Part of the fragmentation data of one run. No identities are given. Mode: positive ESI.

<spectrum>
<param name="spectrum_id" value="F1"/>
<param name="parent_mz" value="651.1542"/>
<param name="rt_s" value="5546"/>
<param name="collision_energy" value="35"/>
<moz>271.0969 433.2133 475.3027 519.1140 565.0225 632.5358 633.4937</moz>
<abundance>100 5 4 58 6 5 4</abundance>
</spectrum>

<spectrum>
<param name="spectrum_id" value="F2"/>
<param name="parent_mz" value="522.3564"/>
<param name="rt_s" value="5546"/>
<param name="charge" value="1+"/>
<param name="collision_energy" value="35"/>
<moz>184.0390 504.4252 505.3017</moz>
<abundance>28 100 21</abundance>
</spectrum>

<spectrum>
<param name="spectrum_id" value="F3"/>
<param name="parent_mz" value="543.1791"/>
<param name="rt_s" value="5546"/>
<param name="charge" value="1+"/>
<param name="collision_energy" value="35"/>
<moz>180.9746 189.1765 260.2112 293.2417 295.0948 337.1282 341.2754 343.4119 353.2491 391.2943 403.4148 429.4073 461.3539 467.3079 483.2222 485.3842 499.2143 507.3685 511.2535 515.2674 524.3693 525.4570</moz>
<abundance>9 10 11 25 15 10 10 11 14 10 10 13 12 11 19 9 18 20 20 13 91 100</abundance>
</spectrum>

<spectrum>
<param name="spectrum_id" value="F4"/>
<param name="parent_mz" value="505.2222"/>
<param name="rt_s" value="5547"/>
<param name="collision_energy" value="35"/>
<moz>185.0662 215.0315 223.2108 229.1464 245.0412 263.1791 264.9553 277.2746 337.2155 369.3174 381.2509 383.2595 392.9132 399.1700 416.9735 431.2559 445.4575 447.4271 473.4979 486.7982 487.4178 488.3174</moz>
<abundance>7 7 17 6 22 30 11 6 11 10 14 34 6 30 6 10 13 12 8 41 100 9</abundance>
</spectrum>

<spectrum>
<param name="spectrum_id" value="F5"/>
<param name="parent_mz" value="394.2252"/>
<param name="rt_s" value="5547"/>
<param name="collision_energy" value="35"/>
<moz>278.0959 296.1298 348.4261 376.2460</moz>
<abundance>35 100 3 4</abundance>
</spectrum>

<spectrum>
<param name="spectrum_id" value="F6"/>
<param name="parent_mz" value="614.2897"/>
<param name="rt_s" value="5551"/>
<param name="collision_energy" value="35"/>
<moz>233.1732 364.2786 425.2379 441.3986 445.4744 479.9316 499.3398 502.4470 521.3943 526.4109 529.1766 539.2742 545.7322 553.3802 556.5047 567.6490 569.6359 577.5681 579.2983 581.3665 595.3608 596.4379</moz>
<abundance>9 14 10 15 9 13 7 11 14 8 11 10 7 20 8 17 8 26 8 11 100 46</abundance>
</spectrum>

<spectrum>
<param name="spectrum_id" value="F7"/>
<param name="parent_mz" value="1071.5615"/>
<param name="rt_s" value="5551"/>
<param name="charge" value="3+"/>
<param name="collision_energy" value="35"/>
<moz>457.2736 496.6326 567.5964 695.5959 717.4446 747.4529 775.2071 777.7295 786.7313 792.8291 815.1113 846.6317 888.6940 893.5282 895.1371 899.7577 917.7246 919.5905 931.5116 957.8228 1053.7036 1967.9158</moz>
<abundance>63 38 45 67 38 52 22 77 24 64 32 54 31 42 100 40 53 34 58 43 79 36</abundance>
</spectrum>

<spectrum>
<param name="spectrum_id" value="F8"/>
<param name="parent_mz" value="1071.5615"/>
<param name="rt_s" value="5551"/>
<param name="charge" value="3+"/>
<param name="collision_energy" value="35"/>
<moz>312.4153 426.1952 429.3297 497.4188 539.2255 585.3674 699.3255 790.2273 827.6045 841.7808 846.6509 854.4208 873.5839 887.7621 924.4989 940.6329 959.4661 997.9467 1014.9625 1053.7308 1054.9192 1073.4141</moz>
<abundance>23 28 25 86 30 22 45 58 27 36 33 36 26 43 26 57 41 47 59 100 28 47</abundance>
</spectrum>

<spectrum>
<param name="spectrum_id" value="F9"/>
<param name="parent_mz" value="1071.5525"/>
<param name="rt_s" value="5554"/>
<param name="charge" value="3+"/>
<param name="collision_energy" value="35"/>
<moz>341.4356 424.3917 464.5171 475.1949 536.4214 682.8288 749.6103 760.5627 773.3286 777.8049 847.6321 882.0580 884.7266 949.7412 999.6340 1010.5029 1028.7332 1053.5662 1054.4202 1073.1294 1347.3524 1376.3967</moz>
<abundance>28 36 30 22 23 28 36 27 47 100 91 40 86 38 61 37 39 94 33 24 25 40</abundance>
</spectrum>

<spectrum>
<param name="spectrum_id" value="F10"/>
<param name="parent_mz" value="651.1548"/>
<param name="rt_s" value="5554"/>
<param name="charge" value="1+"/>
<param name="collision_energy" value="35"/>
<moz>271.0625 403.1801 433.1143 475.1721 501.1522 519.2277 565.1917 632.4153 633.3894</moz>
<abundance>100 3 5 3 2 63 5 3 4</abundance>
</spectrum>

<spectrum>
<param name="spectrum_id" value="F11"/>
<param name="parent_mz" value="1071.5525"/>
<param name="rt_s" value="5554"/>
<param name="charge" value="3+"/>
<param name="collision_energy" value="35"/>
<moz>328.2534 367.1493 496.4420 507.2314 572.5565 613.3615 689.3533 701.5057 764.2495 817.4409 825.5427 904.7668 912.8998 936.2433 937.1831 950.1580 959.2743 990.7621 1000.4248 1009.6299 1053.6443 1054.3911</moz>
<abundance>29 27 100 20 26 19 36 18 19 45 24 20 24 22 41 25 23 27 20 18 29 21</abundance>
</spectrum>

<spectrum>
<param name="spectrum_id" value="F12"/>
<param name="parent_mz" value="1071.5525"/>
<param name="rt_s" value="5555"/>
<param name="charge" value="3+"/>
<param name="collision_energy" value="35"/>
<moz>624.7590 671.5967 701.9828 761.7416 767.8099 773.5359 822.6599 835.8394 902.6080 909.8258 937.8232 980.4102 981.0637 1000.9216 1007.8815 1011.8960 1013.0022 1025.5059 1039.7175 1053.6968 1054.7966 1391.4231</moz>
<abundance>37 30 85 58 36 33 33 33 47 45 35 100 36 41 60 59 63 37 34 43 57 37</abundance>
</spectrum>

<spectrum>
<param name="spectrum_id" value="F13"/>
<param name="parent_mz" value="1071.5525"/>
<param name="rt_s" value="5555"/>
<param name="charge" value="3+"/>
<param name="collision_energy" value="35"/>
<moz>397.6503 398.5709 404.2319 496.4830 524.7671 626.1495 707.7104 883.9049 886.6477 899.4937 937.8527 944.3204 1005.4004 1010.8372 1011.6426 1012.5754 1026.2634 1028.0448 1029.1807 1052.7054 1053.7258 1309.8292</moz>
<abundance>25 27 25 32 18 26 19 21 44 17 21 28 21 20 24 27 32 83 21 32 100 35</abundance>
</spectrum>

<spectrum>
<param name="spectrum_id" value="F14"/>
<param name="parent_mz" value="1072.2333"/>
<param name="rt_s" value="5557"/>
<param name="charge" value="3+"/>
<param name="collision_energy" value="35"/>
<moz>521.5671 540.3362 569.6217 584.6676 592.7068 609.4138 691.4432 693.5530 709.7190 725.8045 760.5227 802.2968 806.6641 884.4580 987.3730 1010.6835 1028.9321 1035.9768 1053.8984 1054.8602 1089.7793 1127.3575</moz>
<abundance>32 28 42 41 45 51 31 44 25 39 64 46 30 53 56 29 41 61 100 34 39 27</abundance>
</spectrum>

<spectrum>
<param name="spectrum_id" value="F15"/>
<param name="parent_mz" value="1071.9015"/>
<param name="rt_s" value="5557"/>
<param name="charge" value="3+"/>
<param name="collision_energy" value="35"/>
<moz>399.2704 407.7020 442.9593 496.5461 687.2419 701.8834 721.7092 743.3940 811.6235 845.3549 902.0580 926.0084 937.3134 945.7698 953.8019 983.7455 1014.6573 1027.7450 1039.4343 1053.5150 1054.5432 1589.2623</moz>
<abundance>35 35 56 57 30 47 33 53 71 36 35 63 49 39 53 100 46 45 56 80 32 56</abundance>
</spectrum>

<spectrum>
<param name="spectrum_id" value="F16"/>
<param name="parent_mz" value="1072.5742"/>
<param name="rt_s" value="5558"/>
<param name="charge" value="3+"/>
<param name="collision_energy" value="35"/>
<moz>624.3113 628.0997 681.4096 686.2084 712.5744 731.7710 804.2394 820.7725 827.9070 835.2771 870.5966 885.7657 902.6261 906.5837 925.7888 957.6194 1026.7083 1054.2715 1054.8937 1469.4816 1554.7551 1765.8690</moz>
<abundance>36 25 21 19 33 19 26 30 27 59 20 21 26 44 23 21 36 100 43 62 37 33</abundance>
</spectrum>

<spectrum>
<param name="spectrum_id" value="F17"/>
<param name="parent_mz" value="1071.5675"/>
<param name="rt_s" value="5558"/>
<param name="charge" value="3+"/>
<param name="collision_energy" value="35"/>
<moz>318.1219 478.4254 496.3783 504.9049 637.8494 745.7275 759.4111 768.4729 770.6837 772.8979 824.5681 882.4827 897.6714 899.6615 915.7681 937.6949 946.0369 980.8246 1007.0142 1029.7437 1052.9236 1054.0034</moz>
<abundance>37 29 82 41 25 36 84 72 53 41 37 48 38 27 65 24 24 35 34 37 100 27</abundance>
</spectrum>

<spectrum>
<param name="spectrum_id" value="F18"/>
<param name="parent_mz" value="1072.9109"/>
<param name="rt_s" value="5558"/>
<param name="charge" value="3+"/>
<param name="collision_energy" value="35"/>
<moz>574.2122 575.4125 625.8065 759.8096 776.3468 845.0264 853.1541 858.9470 904.3372 909.0188 910.0009 934.2573 961.6337 1028.5969 1054.5986 1220.4556 1235.9429 1274.3499 1347.5084 1354.2648 1357.2622 1446.5570</moz>
<abundance>26 47 29 48 25 38 66 55 33 68 46 61 31 41 100 33 45 28 29 41 71 31</abundance>
</spectrum>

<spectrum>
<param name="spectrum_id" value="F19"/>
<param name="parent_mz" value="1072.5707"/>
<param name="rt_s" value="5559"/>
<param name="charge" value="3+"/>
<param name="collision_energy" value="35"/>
<moz>496.8717 558.9572 560.4093 713.9625 758.7228 759.6078 772.4659 788.6460 829.8228 843.9795 873.6586 874.4856 948.5250 956.2692 958.6746 960.6826 1008.5017 1013.7610 1036.2063 1054.1660 1258.2251 1312.2378</moz>
<abundance>42 52 18 57 16 20 19 16 15 57 24 19 21 17 22 18 32 35 43 100 53 19</abundance>
</spectrum>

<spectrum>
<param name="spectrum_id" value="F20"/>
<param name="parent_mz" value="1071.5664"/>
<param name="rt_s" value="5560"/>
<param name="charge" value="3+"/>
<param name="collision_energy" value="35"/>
<moz>496.3708 524.2867 533.3879 637.4884 654.2450 709.5972 719.5662 746.4976 781.6960 793.3938 835.4707 879.1835 924.7214 951.7422 956.8090 996.0386 1017.7794 1024.5028 1035.5586 1039.7089 1043.8597 1053.5175</moz>
<abundance>43 15 18 16 27 22 38 17 44 16 15 15 16 25 30 31 29 26 24 20 17 100</abundance>
</spectrum>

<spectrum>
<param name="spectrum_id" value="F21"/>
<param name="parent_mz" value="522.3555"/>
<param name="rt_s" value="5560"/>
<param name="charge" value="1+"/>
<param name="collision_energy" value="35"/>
<moz>184.1002 185.0818 504.4515 505.4375</moz>
<abundance>55 6 97 100</abundance>
</spectrum>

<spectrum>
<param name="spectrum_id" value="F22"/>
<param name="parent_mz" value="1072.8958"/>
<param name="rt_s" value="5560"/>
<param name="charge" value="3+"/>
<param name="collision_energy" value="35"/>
<moz>355.1714 482.2762 489.4809 495.9746 497.8393 673.3160 745.2431 757.3623 774.3179 810.8246 925.2297 960.2599 988.8479 1031.2593 1037.3301 1043.8000 1055.6387 1221.3159 1221.9646 1256.6927 1322.7867 1347.5157</moz>
<abundance>79 59 82 42 40 47 68 100 44 58 86 57 42 76 95 56 49 78 45 58 51 55</abundance>
</spectrum>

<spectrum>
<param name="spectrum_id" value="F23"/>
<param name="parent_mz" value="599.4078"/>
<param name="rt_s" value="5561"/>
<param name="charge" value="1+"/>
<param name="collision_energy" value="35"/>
<moz>207.2371 209.1341 221.1410 233.1873 237.1475 260.9969 281.2014 299.3184 303.2959 375.2767 377.4235 389.3113 419.2045 423.4382 433.2430 441.4560 507.3896 525.4404 539.5314 563.3189 580.6440 581.4522</moz>
<abundance>5 4 35 7 9 5 9 6 5 4 7 5 12 7 4 6 100 5 7 25 24 73</abundance>
</spectrum>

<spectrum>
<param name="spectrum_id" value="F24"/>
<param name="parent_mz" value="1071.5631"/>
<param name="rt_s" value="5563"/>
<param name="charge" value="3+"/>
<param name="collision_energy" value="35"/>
<moz>496.5318 561.5743 570.2870 585.2750 607.6135 682.9449 714.4775 716.2278 757.7355 759.8853 766.7144 769.4764 827.5022 924.7664 969.9589 990.5374 998.2020 1006.2758 1025.4808 1036.5591 1052.9739 1053.6755</moz>
<abundance>100 39 45 45 80 72 49 36 96 69 52 64 67 55 49 52 36 47 60 61 90 70</abundance>
</spectrum>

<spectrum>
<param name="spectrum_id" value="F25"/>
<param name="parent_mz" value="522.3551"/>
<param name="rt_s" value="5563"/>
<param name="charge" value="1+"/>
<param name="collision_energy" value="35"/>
<moz>184.0204 185.1261 504.4191 505.4981</moz>
<abundance>39 3 100 48</abundance>
</spectrum>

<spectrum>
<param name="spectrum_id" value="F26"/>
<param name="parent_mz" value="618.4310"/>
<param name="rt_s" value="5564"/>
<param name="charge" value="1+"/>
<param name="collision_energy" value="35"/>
<moz>180.8538 221.0518 233.1696 253.3048 255.2505 261.1692 273.0131 307.0682 383.3776 405.2880 414.3463 490.4817 525.3716 526.4326 560.8876 567.4431 572.1938 581.2855 582.4316 599.5580 600.5851 601.5184</moz>
<abundance>14 24 20 18 25 21 17 25 22 17 35 37 25 32 24 25 25 17 66 99 100 18</abundance>
</spectrum>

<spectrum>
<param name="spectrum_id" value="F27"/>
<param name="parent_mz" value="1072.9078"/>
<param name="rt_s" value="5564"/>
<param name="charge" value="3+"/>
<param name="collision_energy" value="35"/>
<moz>465.4229 491.8887 579.5203 685.1817 787.8359 835.7689 905.8427 910.5316 925.7422 932.7489 935.1735 938.9635 957.3992 965.6530 1000.5901 1038.6832 1049.0225 1054.6221 1236.6323 1356.6200 1405.8329 1406.9799</moz>
<abundance>34 32 30 38 28 52 38 32 27 36 36 44 39 27 37 32 49 58 100 59 39 40</abundance>
</spectrum>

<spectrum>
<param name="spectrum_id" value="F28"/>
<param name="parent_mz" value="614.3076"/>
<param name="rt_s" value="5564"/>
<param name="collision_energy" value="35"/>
<moz>221.1041 311.1572 351.2270 386.8869 417.1998 425.4018 431.2742 509.3848 513.3533 521.5320 541.5179 551.4905 552.4996 553.4200 554.3327 555.3836 568.3314 577.5754 595.4791 596.4605 597.3611 598.6159</moz>
<abundance>7 11 7 7 7 15 10 9 11 14 9 14 8 28 17 10 9 29 100 65 9 10</abundance>
</spectrum>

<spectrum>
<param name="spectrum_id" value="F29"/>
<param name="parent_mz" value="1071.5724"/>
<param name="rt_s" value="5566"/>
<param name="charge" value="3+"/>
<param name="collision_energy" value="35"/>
<moz>496.6964 502.4186 564.0022 566.7655 570.9828 713.7577 727.4342 787.2569 798.6815 799.2904 815.5823 869.7545 929.4181 999.7581 1011.7902 1013.9882 1025.1311 1025.9565 1038.1536 1039.6619 1043.9658 1052.8025</moz>
<abundance>55 37 67 62 40 42 20 23 39 52 48 46 56 31 48 30 35 44 29 21 23 100</abundance>
</spectrum>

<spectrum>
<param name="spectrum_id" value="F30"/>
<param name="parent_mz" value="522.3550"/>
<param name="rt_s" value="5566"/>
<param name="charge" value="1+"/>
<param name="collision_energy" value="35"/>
<moz>184.0522 185.1299 504.4017 505.4616</moz>
<abundance>51 6 100 79</abundance>
</spectrum>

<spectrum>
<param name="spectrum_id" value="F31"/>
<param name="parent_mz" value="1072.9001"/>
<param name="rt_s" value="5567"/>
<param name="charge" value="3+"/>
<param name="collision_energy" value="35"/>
<moz>366.2012 530.4413 685.1030 756.5970 764.4662 774.3398 856.9370 873.4937 908.4603 943.8533 960.7030 1000.4535 1031.3979 1032.1169 1055.1167 1092.5200 1154.0559 1215.4832 1216.7798 1221.3601 1236.2175 1247.7114</moz>
<abundance>34 35 56 24 28 29 55 53 51 25 59 90 34 32 100 29 26 77 28 45 28 34</abundance>
</spectrum>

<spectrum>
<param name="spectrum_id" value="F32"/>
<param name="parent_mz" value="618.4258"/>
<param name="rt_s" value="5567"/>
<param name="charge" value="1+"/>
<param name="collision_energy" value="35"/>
<moz>209.1632 215.1067 221.0927 233.1368 255.1663 285.1526 287.2844 307.1536 327.2238 360.0529 365.3014 383.2335 391.2661 414.2522 490.6922 525.3313 543.5053 561.3432 582.3040 583.3532 599.5364 600.4674</moz>
<abundance>25 19 49 19 23 19 20 31 20 19 18 21 21 34 15 33 25 26 75 18 98 100</abundance>
</spectrum>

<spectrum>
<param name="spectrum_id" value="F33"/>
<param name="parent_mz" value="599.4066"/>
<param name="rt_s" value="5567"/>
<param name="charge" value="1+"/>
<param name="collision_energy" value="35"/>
<moz>203.1126 209.2126 221.2127 233.2326 247.1161 281.1783 293.1188 359.3811 373.4111 377.2358 391.3196 411.3464 417.3741 419.1894 427.5085 441.3849 493.4166 507.4537 525.4283 563.3488 580.6810 581.5256</moz>
<abundance>9 11 38 8 8 10 7 6 7 13 20 6 7 17 9 12 8 100 6 26 25 88</abundance>
</spectrum>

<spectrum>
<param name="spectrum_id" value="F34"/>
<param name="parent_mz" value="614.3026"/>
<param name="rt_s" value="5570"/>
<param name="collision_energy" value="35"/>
<moz>307.3389 413.3747 425.3417 431.4523 432.1953 508.2717 513.3940 521.4979 526.3059 533.4524 536.5197 553.4326 554.5562 566.6203 567.5110 568.4208 577.7814 578.5535 585.6124 595.5381 596.4457 597.8515</moz>
<abundance>6 5 7 9 5 8 6 6 6 6 6 45 13 8 7 7 6 7 11 100 34 9</abundance>
</spectrum>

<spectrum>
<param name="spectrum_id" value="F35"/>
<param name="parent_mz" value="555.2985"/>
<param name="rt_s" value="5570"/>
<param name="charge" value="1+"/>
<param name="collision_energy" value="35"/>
<moz>181.1269 189.0016 311.3303 337.3007 357.0809 371.2032 373.3463 383.4538 385.2939 389.2733 391.3009 402.8657 481.3578 493.3232 495.3828 497.3408 509.5334 519.2424 526.7430 532.0363 536.7471 537.4603</moz>
<abundance>8 6 12 6 10 15 16 13 100 13 10 6 14 5 7 6 12 8 7 5 33 50</abundance>
</spectrum>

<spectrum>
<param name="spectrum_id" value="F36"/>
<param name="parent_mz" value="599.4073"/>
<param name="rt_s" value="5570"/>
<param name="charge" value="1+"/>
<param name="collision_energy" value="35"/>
<moz>203.2056 209.2104 221.1963 239.1644 281.2813 297.3702 299.2869 311.3174 373.3243 375.2795 377.2659 391.3973 397.3450 415.3580 419.2728 427.4164 441.2751 507.4572 541.4263 563.4560 580.7917 581.4854</moz>
<abundance>7 9 33 6 13 6 8 6 6 7 11 16 6 6 11 12 12 100 8 19 19 91</abundance>
</spectrum>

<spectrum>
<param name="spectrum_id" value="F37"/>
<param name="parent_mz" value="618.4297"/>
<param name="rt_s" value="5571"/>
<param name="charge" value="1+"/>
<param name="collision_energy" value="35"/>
<moz>209.2365 220.9677 251.0566 255.2527 259.2203 273.1729 286.2547 287.1176 299.3184 307.0965 383.3414 417.3903 483.3068 490.2733 524.8216 525.6006 526.5828 573.3318 574.4119 582.4413 599.4936 600.4211</moz>
<abundance>15 27 12 28 14 22 14 13 14 27 18 15 13 13 17 26 26 12 18 56 100 73</abundance>
</spectrum>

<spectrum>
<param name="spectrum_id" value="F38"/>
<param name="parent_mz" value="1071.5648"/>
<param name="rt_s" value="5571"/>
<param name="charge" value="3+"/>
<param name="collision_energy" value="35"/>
<moz>639.4489 728.8018 757.4221 774.5818 794.6687 870.5004 904.5977 910.6111 921.5708 943.0488 955.2216 960.5547 961.4169 1027.8557 1028.8760 1036.9243 1038.6268 1056.0024 1074.6958 1221.0240 1347.6924 1357.3641</moz>
<abundance>42 46 42 46 35 39 59 50 39 44 43 100 48 38 58 79 38 73 39 40 46 80</abundance>
</spectrum>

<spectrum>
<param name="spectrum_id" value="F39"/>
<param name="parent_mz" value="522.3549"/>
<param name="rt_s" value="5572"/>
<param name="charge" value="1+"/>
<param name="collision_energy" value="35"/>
<moz>184.0154 504.4058</moz>
<abundance>29 100</abundance>
</spectrum>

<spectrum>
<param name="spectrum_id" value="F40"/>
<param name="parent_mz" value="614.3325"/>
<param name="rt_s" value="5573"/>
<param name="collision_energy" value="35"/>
<moz>241.2209 283.3380 307.2078 363.2805 364.3013 395.3297 429.2505 432.3005 450.1263 479.1970 485.4120 511.3939 539.5453 552.8112 553.4844 554.3890 567.5616 578.5387 582.2899 595.4932 596.5198 597.6075</moz>
<abundance>8 10 9 8 9 7 7 7 8 7 7 12 7 17 54 18 11 13 8 100 44 8</abundance>
</spectrum>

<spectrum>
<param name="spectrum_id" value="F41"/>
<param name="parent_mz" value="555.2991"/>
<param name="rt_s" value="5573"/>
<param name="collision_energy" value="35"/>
<moz>189.2442 227.1461 254.2438 341.3113 343.1375 365.3198 371.1672 373.3421 383.0177 385.2323 387.4026 389.3016 403.2977 407.4708 481.4038 495.4567 509.4634 518.5385 519.4981 525.4152 536.4893 537.4124</moz>
<abundance>6 6 8 7 11 8 14 6 9 100 6 18 6 10 8 12 23 6 7 10 35 54</abundance>
</spectrum>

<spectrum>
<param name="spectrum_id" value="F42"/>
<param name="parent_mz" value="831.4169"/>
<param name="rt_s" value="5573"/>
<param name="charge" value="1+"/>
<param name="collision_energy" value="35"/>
<moz>491.7180 507.3002 563.0557 580.7764 605.3655 655.0187 666.6413 677.7575 689.4860 705.7661 707.4366 744.5471 745.5139 746.7338 758.4269 775.1301 785.2526 786.7978 795.6373 812.4086 813.5248 814.7437</moz>
<abundance>17 9 11 9 13 9 17 9 9 14 57 9 85 14 24 9 12 19 10 56 100 14</abundance>
</spectrum>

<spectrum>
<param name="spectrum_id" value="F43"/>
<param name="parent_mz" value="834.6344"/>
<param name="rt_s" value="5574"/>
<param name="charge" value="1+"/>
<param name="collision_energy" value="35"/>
<moz>339.3762 419.3814 496.5467 816.2467 817.3361</moz>
<abundance>10 21 100 7 6</abundance>
</spectrum>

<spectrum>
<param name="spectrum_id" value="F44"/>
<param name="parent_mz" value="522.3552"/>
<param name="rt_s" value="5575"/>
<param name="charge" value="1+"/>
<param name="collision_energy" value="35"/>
<moz>184.0286 504.4194</moz>
<abundance>28 100</abundance>
</spectrum>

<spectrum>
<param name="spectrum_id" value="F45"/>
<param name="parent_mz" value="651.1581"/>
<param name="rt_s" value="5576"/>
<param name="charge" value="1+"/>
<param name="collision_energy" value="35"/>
<moz>271.0771 403.0883 433.0822 475.2064 519.1406 565.1540 632.4898 633.4057</moz>
<abundance>100 3 5 3 64 5 3 3</abundance>
</spectrum>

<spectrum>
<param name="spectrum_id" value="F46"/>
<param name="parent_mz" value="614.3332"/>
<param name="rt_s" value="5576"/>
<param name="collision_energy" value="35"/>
<moz>249.0486 289.9722 295.1140 305.0963 351.2166 399.1967 440.1522 495.5115 496.2074 499.2958 522.3223 529.6577 552.4598 553.3699 554.5723 567.8514 568.6667 569.7285 570.4673 595.4291 596.4947 597.2240</moz>
<abundance>12 11 13 10 11 11 10 11 11 9 13 11 15 72 27 13 9 10 11 100 78 10</abundance>
</spectrum>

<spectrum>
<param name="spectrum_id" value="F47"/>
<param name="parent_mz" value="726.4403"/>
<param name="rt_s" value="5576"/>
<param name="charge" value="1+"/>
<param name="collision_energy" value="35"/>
<moz>205.0669 285.2454 358.1666 381.3490 428.4542 432.3878 479.2305 522.5337 527.5227 531.3820 541.5964 561.4706 581.5172 595.2323 609.5269 611.6812 641.3917 662.2774 681.5408 694.3737 707.7393 708.6746</moz>
<abundance>14 11 11 13 16 11 18 13 18 35 21 42 12 15 12 15 19 14 12 46 43 100</abundance>
</spectrum>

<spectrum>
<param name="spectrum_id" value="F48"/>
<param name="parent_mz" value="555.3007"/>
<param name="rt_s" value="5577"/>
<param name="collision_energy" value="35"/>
<moz>327.0975 341.3504 357.2814 366.9499 373.2706 385.1258 387.2269 389.2850 451.4631 457.5244 481.3233 494.5898 495.3344 497.2957 509.5124 510.7526 511.4910 519.2392 525.2364 526.6805 536.2316 537.3441</moz>
<abundance>16 18 19 12 17 73 12 44 12 13 27 12 23 15 21 11 14 17 24 13 19 100</abundance>
</spectrum>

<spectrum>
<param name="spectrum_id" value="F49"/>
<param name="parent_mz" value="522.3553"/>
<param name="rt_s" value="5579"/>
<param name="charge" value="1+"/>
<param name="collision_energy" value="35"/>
<moz>184.0995 504.4426</moz>
<abundance>34 100</abundance>
</spectrum>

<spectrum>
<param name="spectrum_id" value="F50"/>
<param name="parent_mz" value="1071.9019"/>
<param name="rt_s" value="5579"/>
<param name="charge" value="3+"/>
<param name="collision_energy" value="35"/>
<moz>472.2513 496.6237 505.4701 515.1457 603.8760 754.4982 790.2723 792.6332 801.3021 887.7061 918.2714 944.5765 954.0107 970.3567 987.4695 997.5349 1009.6230 1010.4247 1011.8472 1025.9027 1027.7869 1053.6877</moz>
<abundance>45 33 40 33 33 42 30 33 26 96 52 30 85 33 63 53 35 53 70 32 42 100</abundance>
</spectrum>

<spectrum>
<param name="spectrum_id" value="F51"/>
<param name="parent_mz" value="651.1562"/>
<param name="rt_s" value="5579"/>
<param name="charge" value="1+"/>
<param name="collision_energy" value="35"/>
<moz>271.0480 433.0975 475.1544 519.1599 565.0903 632.3999 633.3641</moz>
<abundance>100 5 4 61 6 3 3</abundance>
</spectrum>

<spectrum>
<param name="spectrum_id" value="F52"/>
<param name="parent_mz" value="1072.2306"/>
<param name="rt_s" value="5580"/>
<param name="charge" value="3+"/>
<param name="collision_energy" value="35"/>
<moz>361.0133 409.0968 478.4054 496.6059 557.5467 593.3475 611.1681 649.6628 717.5630 728.0647 785.6492 790.6410 889.9377 937.6793 961.5741 963.9856 997.7368 1025.9948 1036.6154 1043.6449 1053.3231 1405.5782</moz>
<abundance>47 89 47 40 34 68 73 52 42 48 50 45 35 36 40 48 47 50 79 74 100 60</abundance>
</spectrum>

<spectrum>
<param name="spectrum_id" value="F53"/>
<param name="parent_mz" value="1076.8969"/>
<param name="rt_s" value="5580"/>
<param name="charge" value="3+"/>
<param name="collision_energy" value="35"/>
<moz>545.6300 570.6392 668.7174 704.7418 738.9860 767.5488 791.3529 799.4141 821.6648 848.7122 915.4147 928.6320 943.6204 950.8588 960.5607 999.6414 1003.6033 1030.7203 1031.4167 1059.0834 1059.8256 1790.5515</moz>
<abundance>57 40 58 40 48 61 72 36 68 100 92 35 47 48 41 40 82 44 40 71 99 35</abundance>
</spectrum>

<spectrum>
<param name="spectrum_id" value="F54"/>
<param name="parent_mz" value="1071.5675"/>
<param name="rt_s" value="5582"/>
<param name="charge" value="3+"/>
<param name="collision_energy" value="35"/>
<moz>445.1927 459.3272 498.4313 529.5241 547.9046 638.2828 670.5980 703.6528 709.3875 716.7643 729.4870 777.8262 889.3195 907.3672 909.5619 912.1904 981.7341 991.7422 1011.4683 1027.7328 1053.5275 1054.2609</moz>
<abundance>17 41 18 27 36 8 28 7 9 15 14 40 15 10 20 12 46 14 32 23 100 10</abundance>
</spectrum>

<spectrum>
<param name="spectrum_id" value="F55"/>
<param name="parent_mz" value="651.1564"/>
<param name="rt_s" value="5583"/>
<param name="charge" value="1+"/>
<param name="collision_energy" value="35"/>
<moz>271.1254 433.1144 475.1868 519.1321 565.2651 632.5661 633.4971</moz>
<abundance>100 4 3 60 5 6 2</abundance>
</spectrum>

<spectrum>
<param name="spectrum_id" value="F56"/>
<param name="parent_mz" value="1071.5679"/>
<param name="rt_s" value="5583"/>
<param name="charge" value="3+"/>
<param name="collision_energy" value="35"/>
<moz>429.5266 455.3242 547.9724 564.4420 605.5217 656.6536 691.8316 733.7153 745.4479 766.0050 882.0834 883.3844 915.7092 956.5491 971.8270 999.7994 1025.6193 1026.4907 1036.0127 1039.7231 1053.9486 1719.3123</moz>
<abundance>27 21 27 20 28 19 36 18 25 24 23 24 19 14 14 27 17 51 42 16 100 15</abundance>
</spectrum>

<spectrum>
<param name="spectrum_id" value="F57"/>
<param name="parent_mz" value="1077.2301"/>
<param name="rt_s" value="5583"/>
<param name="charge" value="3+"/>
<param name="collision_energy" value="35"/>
<moz>340.3710 368.5336 584.8052 694.3329 697.2358 742.6243 744.5008 781.0615 799.7738 829.8235 842.6146 885.5144 904.0652 914.8889 920.7848 940.9337 1014.8899 1030.5186 1031.6556 1032.7175 1058.6705 1059.6960</moz>
<abundance>55 30 34 33 56 46 75 49 30 100 33 38 42 48 34 43 44 38 62 63 49 41</abundance>
</spectrum>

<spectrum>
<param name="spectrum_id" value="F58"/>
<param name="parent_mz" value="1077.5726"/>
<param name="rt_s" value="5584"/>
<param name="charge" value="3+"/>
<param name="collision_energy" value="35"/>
<moz>453.2325 543.3384 555.4518 652.0979 666.4206 786.9937 870.3818 873.3011 915.4210 958.6433 963.9796 993.8280 1001.5334 1002.9709 1012.6744 1030.8713 1041.7704 1045.4896 1059.1859 1060.8694 1651.0961 1707.6077</moz>
<abundance>21 23 31 33 16 36 27 23 16 40 22 22 28 29 46 18 25 16 100 18 28 35</abundance>
</spectrum>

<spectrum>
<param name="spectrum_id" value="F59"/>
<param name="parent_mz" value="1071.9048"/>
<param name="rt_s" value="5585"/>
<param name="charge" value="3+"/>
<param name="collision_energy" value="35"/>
<moz>431.7254 497.7987 505.4745 754.3173 757.4617 785.8335 805.7926 812.3281 854.4606 890.1219 891.4581 915.4189 937.2688 940.0315 955.9457 963.3265 990.8434 1028.1744 1044.4381 1053.7323 1054.4423 1330.6525</moz>
<abundance>21 64 16 15 23 34 32 29 19 25 19 19 24 100 21 65 22 20 19 41 31 15</abundance>
</spectrum>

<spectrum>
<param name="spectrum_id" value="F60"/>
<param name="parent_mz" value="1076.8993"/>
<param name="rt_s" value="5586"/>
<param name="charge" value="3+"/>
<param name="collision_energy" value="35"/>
<moz>502.3622 550.3226 565.4650 675.7244 715.6973 747.8607 760.5957 784.2844 821.0664 881.9102 884.5482 894.0803 944.5238 947.6093 994.6223 1017.5300 1031.5210 1050.4005 1058.2255 1059.1604 1061.0110 1285.4381</moz>
<abundance>35 33 31 34 61 41 26 54 36 27 34 33 44 29 48 33 47 48 99 99 100 82</abundance>
</spectrum>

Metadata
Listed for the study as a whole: Petroselinum crispum, blank sample
MS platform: LTQ-FT (Thermo Fisher Scientific)
Run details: tissue: shoot; treatment: cultivation shelf grown; organism: Petroselinum crispum
Study: LC-MS analysis of parsley
